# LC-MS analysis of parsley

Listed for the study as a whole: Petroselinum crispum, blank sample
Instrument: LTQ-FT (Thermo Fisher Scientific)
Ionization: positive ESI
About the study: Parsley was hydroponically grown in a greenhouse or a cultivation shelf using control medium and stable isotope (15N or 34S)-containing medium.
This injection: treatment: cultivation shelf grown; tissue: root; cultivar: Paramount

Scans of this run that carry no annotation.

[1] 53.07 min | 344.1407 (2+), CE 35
566.341   17
558.282   11
335.457   66
326.425   4
325.255   5
321.191   4
312.604   6
308.220   5
299.613   100
291.061   4
283.664   15
280.684   4
279.624   6
257.516   4
244.581   58
129.974   6
121.955   5

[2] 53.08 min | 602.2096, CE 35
584.623   21
583.429   6
452.953   100
381.157   7
363.156   11
345.025   14
327.109   4
205.052   29

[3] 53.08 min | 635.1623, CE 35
549.099   4
503.124   85
417.138   4
255.081   100

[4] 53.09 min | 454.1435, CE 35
445.291   4
444.376   3
438.416   5
436.351   17
415.780   16
389.725   5
388.833   77
380.300   100
372.773   6
364.292   3
315.835   3
310.103   11
309.264   6
308.166   17
231.073   3
206.121   23
205.113   16

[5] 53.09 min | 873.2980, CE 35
855.523   55
854.366   49
829.220   11
828.359   32
811.376   13
797.336   12
780.727   7
744.293   91
743.166   61
742.019   4
726.411   100
725.493   25
697.683   7
615.427   30
614.430   10
597.253   24
582.531   12
566.351   19
565.422   24
564.143   12
539.439   5
519.366   7
453.253   6
436.223   14
435.347   13
419.387   12
417.514   5
330.241   5

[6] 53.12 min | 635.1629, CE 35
549.106   4
503.148   99
459.205   4
417.145   6
255.135   100

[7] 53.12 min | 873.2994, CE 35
855.419   63
854.418   16
839.673   17
837.294   25
836.466   7
830.705   18
828.429   14
810.584   7
798.312   7
797.367   11
744.420   100
743.254   65
742.557   19
726.387   73
725.411   32
710.711   9
708.574   14
699.922   8
615.242   24
614.222   12
597.366   29
582.507   7
568.435   7
566.039   7
565.360   29
564.487   15
453.527   12
362.432   7

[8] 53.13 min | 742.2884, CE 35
724.233   100
706.391   7
649.318   5
613.336   4
595.243   34
577.339   5
435.347   5
417.283   20
399.265   4

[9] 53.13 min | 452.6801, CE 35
436.477   31
435.358   3
434.447   3
414.924   15
387.931   38
379.779   10
378.878   100
371.988   6
336.324   4
308.179   14

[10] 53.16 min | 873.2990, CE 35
859.406   4
855.466   35
854.675   43
843.208   4
837.581   6
829.303   18
812.142   7
811.325   11
798.482   4
797.387   10
744.419   100
743.316   64
726.379   81
725.341   24
646.267   4
615.336   30
597.386   33
566.065   6
565.231   13
547.887   5
521.511   5
520.322   4
499.202   4
472.020   4
436.415   13
435.443   7
385.198   4
271.133   4

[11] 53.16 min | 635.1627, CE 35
549.193   4
503.169   97
417.162   4
255.091   100

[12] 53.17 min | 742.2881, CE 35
724.244   100
706.308   8
649.322   5
613.486   4
595.203   29
577.421   4
435.333   5
417.358   14
399.360   3

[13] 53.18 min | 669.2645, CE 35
651.321   100
625.391   16
607.285   14
581.364   7
576.394   8
554.407   6
548.399   36
540.426   7
522.285   11
520.253   11
504.291   7
491.346   19
473.312   16
451.373   6
447.279   5
433.294   16
429.371   4
376.332   8
362.419   8
360.207   22
352.276   4
343.128   5
334.375   4
327.333   6
325.228   5
318.296   11
316.223   15
310.188   17

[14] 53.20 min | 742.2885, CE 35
724.263   100
706.285   9
649.314   5
613.368   5
595.272   23
577.451   3
435.316   7
417.265   9

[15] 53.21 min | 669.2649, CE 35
651.303   100
625.476   13
623.341   5
607.380   14
594.364   6
581.331   8
576.362   7
554.384   6
548.286   44
540.476   6
522.261   15
520.353   10
496.305   5
491.337   21
473.273   16
470.213   6
451.277   5
433.243   18
376.204   8
362.265   14
360.269   20
343.308   5
327.158   10
325.205   10
318.300   9
316.204   14
310.261   20
282.257   4

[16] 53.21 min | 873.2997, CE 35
856.424   37
855.514   56
843.899   14
837.366   15
820.673   5
808.428   7
745.299   69
744.332   94
727.470   49
726.246   100
708.329   24
698.261   5
683.286   10
671.671   7
664.664   6
651.390   6
616.314   24
615.303   60
598.663   5
597.238   21
566.176   26
523.250   5
522.539   6
520.322   6
467.091   6
453.095   13
435.893   7
419.130   11

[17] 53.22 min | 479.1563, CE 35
469.894   34
462.559   47
461.394   100
460.539   40
451.506   12
447.437   27
443.491   13
435.396   68
432.689   9
420.675   6
414.170   18
402.732   6
383.984   19
375.403   9
352.216   7
347.392   12
343.153   33
340.294   24
333.314   14
332.228   34
328.273   7
316.388   17
314.235   7
302.266   19
289.251   7
277.184   10
273.312   9
247.223   13

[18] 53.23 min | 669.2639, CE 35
651.319   100
625.328   15
623.318   6
607.456   12
594.368   6
581.359   8
576.282   8
554.385   5
548.351   42
540.318   10
522.246   14
520.287   13
505.393   5
491.294   19
473.231   16
451.272   7
433.235   19
429.492   5
376.270   8
362.234   11
360.166   23
343.309   5
330.385   5
327.345   6
325.284   14
318.305   15
316.176   14
310.236   20

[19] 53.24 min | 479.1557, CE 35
463.858   52
463.168   15
461.270   100
456.884   20
451.444   20
446.728   26
441.458   23
429.251   18
423.903   17
418.439   20
411.079   51
402.329   20
388.338   23
354.109   15
347.690   23
337.016   15
335.201   18
333.258   51
309.333   23
298.233   26
291.308   15
270.320   12
262.298   17
255.216   15
247.113   23
234.149   18
231.197   23
185.208   20

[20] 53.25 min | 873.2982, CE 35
857.268   5
856.406   19
855.421   57
842.104   13
838.052   18
794.638   5
745.445   65
744.378   95
736.541   7
727.378   11
726.422   100
627.252   4
616.396   5
615.363   31
598.420   5
597.267   13
566.426   21
539.438   5
534.488   4
519.533   9
517.298   4
499.528   5
437.353   7
428.093   4
313.274   4
301.104   7
294.994   4
271.094   11

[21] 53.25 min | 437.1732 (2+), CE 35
598.327   3
566.325   14
565.265   10
564.217   23
428.288   33
427.451   34
420.396   3
419.403   4
418.358   6
415.376   6
414.521   64
405.650   5
399.783   20
398.937   20
390.934   4
372.670   99
371.901   79
363.772   100
362.898   34
321.161   11
320.329   6
309.264   5
308.152   32
299.450   22
283.547   3
179.109   4
162.053   3
130.010   6

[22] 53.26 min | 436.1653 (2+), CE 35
742.318   5
724.374   3
693.350   5
613.218   4
566.331   4
564.346   28
427.872   7
427.235   38
426.426   13
418.337   9
417.342   9
414.246   42
404.672   4
398.674   38
376.515   4
371.652   100
362.761   55
320.185   9
311.360   5
310.248   9
308.082   34
298.683   10
282.634   7
235.176   7
234.129   25
177.058   4
142.089   3
130.034   4

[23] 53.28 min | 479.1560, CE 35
470.284   6
462.378   16
461.336   100
451.687   13
443.430   12
435.396   33
433.345   18
414.414   27
407.086   18
396.038   10
393.852   12
392.416   11
389.244   9
375.120   12
361.123   9
347.009   8
333.177   51
332.060   7
331.298   16
315.017   12
284.190   7
272.114   10
247.146   31
231.038   10
215.204   8
179.201   10

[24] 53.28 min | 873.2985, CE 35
857.792   5
856.437   25
855.192   41
838.459   4
829.374   3
745.358   26
744.256   100
727.442   5
726.443   43
674.630   3
642.597   4
633.986   3
615.295   29
598.353   4
597.517   11
567.318   4
566.217   10
565.381   3
520.548   4
519.218   5

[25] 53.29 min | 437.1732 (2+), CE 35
566.293   10
565.301   10
564.280   19
428.278   24
427.492   18
419.332   4
418.312   3
415.294   4
414.505   42
405.675   4
399.796   17
398.959   20
372.689   75
371.917   62
364.324   3
363.550   100
321.162   13
320.381   6
309.161   6
308.147   30
299.628   15
298.765   5
130.020   4

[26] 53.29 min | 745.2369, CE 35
727.331   5
726.318   35
597.406   5
583.375   7
433.186   36
271.126   100

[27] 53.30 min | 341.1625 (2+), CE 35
554.234   100
407.291   18
323.239   11
303.767   4
267.685   50
128.024   49
99.905   5

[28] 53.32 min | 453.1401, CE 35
444.300   3
443.508   4
437.330   14
435.157   6
415.862   4
415.141   19
388.439   36
387.714   15
379.734   22
379.006   100
371.687   5
310.155   3
309.199   4
308.181   22
204.941   3

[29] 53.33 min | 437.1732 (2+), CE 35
742.345   5
582.350   3
566.247   13
565.210   11
564.191   19
428.389   24
427.616   29
419.284   5
418.251   4
414.493   35
405.746   3
399.803   16
399.028   20
391.291   3
372.685   82
371.834   65
363.714   100
362.797   24
321.184   13
320.332   6
309.170   6
308.092   36
299.618   17
179.046   3
177.007   3
129.982   4

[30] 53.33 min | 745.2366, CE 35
727.345   6
726.287   29
708.357   4
597.382   5
583.299   6
452.424   5
433.085   33
271.137   100

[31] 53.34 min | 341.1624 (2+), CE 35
554.189   100
407.364   18
323.213   14
267.636   47
225.177   3
129.939   3
127.931   47
99.881   4

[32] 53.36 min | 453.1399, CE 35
443.926   7
437.303   10
436.504   50
435.318   7
415.939   5
415.041   12
388.454   38
387.721   21
379.730   21
379.040   100
372.079   9
324.400   5
309.154   6
308.157   15

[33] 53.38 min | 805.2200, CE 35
557.358   5
519.135   100
433.020   8
271.096   71

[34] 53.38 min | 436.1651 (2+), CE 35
742.393   3
740.404   4
693.049   3
613.277   6
566.365   6
564.289   38
427.827   8
427.079   37
418.300   7
417.364   13
414.254   30
398.638   39
392.107   4
389.366   4
372.359   3
371.666   100
362.698   59
320.161   10
310.338   3
308.065   44
306.272   4
298.730   5
291.050   3
289.255   3
234.170   6
179.077   5
177.037   8
129.969   3

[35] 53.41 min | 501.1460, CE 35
492.241   10
485.483   8
484.519   5
483.116   90
482.363   22
457.333   100
456.324   10
451.413   5
449.486   5
430.474   10
418.416   8
413.250   7
411.181   5
398.128   5
371.803   6
355.215   9
339.152   25
328.714   5
324.967   5
324.259   5
320.660   22
303.104   12
294.197   12
288.924   5
271.891   5
243.128   5
222.167   4
164.167   8

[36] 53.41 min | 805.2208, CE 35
557.319   7
519.173   100
433.202   10
271.043   71

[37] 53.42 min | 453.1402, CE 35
443.958   7
443.332   3
437.348   6
436.467   73
435.330   8
415.489   18
414.824   10
388.776   11
388.071   47
379.746   27
379.015   100
372.316   4
371.702   4
336.241   4
324.315   10
309.132   6
308.108   21

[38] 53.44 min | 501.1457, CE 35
486.236   5
484.480   12
483.160   100
482.495   59
479.178   6
457.325   79
454.336   5
452.320   7
447.372   6
444.379   9
387.196   7
379.204   13
370.182   6
365.158   11
363.039   7
359.304   11
356.370   9
355.158   5
338.936   49
335.159   9
329.267   90
325.069   30
320.795   94
317.933   6
303.122   19
287.274   7
252.917   8
162.911   60

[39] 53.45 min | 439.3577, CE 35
421.341   9
393.472   33
378.993   4
373.959   15
365.319   8
364.680   12
301.276   3
287.215   3
261.222   3
249.093   13
247.213   7
245.303   6
231.214   7
217.234   16
205.090   9
203.106   36
201.196   9
191.117   100
189.089   4
175.198   3
161.053   3
147.031   3
135.028   3

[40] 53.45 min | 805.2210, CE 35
787.325   3
557.327   8
519.132   100
433.184   9
271.088   71

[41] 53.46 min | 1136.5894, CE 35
996.190   100
878.001   50

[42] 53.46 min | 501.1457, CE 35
493.820   9
490.781   10
486.433   6
484.257   100
483.375   58
480.349   8
468.312   6
463.899   6
458.360   30
457.389   36
451.271   7
386.053   10
374.203   6
361.149   6
360.190   6
357.409   8
340.947   8
340.130   38
339.055   24
330.325   21
329.385   86
321.972   11
321.362   7
320.691   14
304.164   10
303.314   12
253.938   7
199.160   10

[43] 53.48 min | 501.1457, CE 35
484.371   4
482.945   100
482.061   10
472.404   3
469.026   5
465.087   15
457.331   83
419.001   4
400.488   3
355.031   5
338.907   74
329.338   44
327.152   3
324.954   41
320.981   77
320.349   28
303.057   31
284.962   6
252.894   5
162.990   32
159.012   3
144.880   4

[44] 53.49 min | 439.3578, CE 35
429.477   5
421.396   11
393.424   33
364.675   11
287.256   3
261.140   3
249.197   16
247.108   7
245.272   9
231.207   9
217.085   17
205.117   8
203.206   39
201.190   9
191.115   100
189.201   7
147.068   3
135.032   4

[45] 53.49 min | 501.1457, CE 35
492.992   13
484.148   55
483.306   22
472.505   4
466.153   5
458.392   32
457.430   40
447.400   5
423.108   4
399.294   5
355.316   32
339.983   10
338.815   8
330.365   29
329.300   100
324.857   6
322.027   17
321.252   17
304.234   7
303.051   6
271.005   4
199.013   5
163.995   9
162.895   6

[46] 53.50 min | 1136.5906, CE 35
1117.920   100
938.408   57
925.604   84
750.704   52

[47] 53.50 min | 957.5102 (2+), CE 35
939.431   80
928.407   100
882.206   36
828.438   76
796.466   50
793.293   85
705.231   56
679.393   33
366.196   46
355.432   29

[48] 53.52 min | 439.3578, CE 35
421.402   8
373.783   6
315.333   3
261.164   4
249.123   15
247.116   7
231.173   8
217.154   18
205.176   9
203.161   36
201.174   8
191.133   100
189.196   6
175.195   4
147.092   3
135.116   4

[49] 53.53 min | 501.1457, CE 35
484.722   8
484.073   85
483.025   10
479.563   10
475.566   9
466.367   5
462.710   7
458.428   24
457.426   41
456.436   6
451.285   5
443.166   7
437.512   5
425.492   6
355.430   17
340.064   35
339.095   24
330.330   19
329.346   100
325.882   9
321.961   40
320.674   6
306.302   5
303.995   5
255.148   6
252.914   6
252.048   8
162.986   13

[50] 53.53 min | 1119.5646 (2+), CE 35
1386.704   80
1336.458   100
972.751   76
881.576   30

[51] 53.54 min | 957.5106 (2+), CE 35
939.464   100
885.494   49
862.462   100
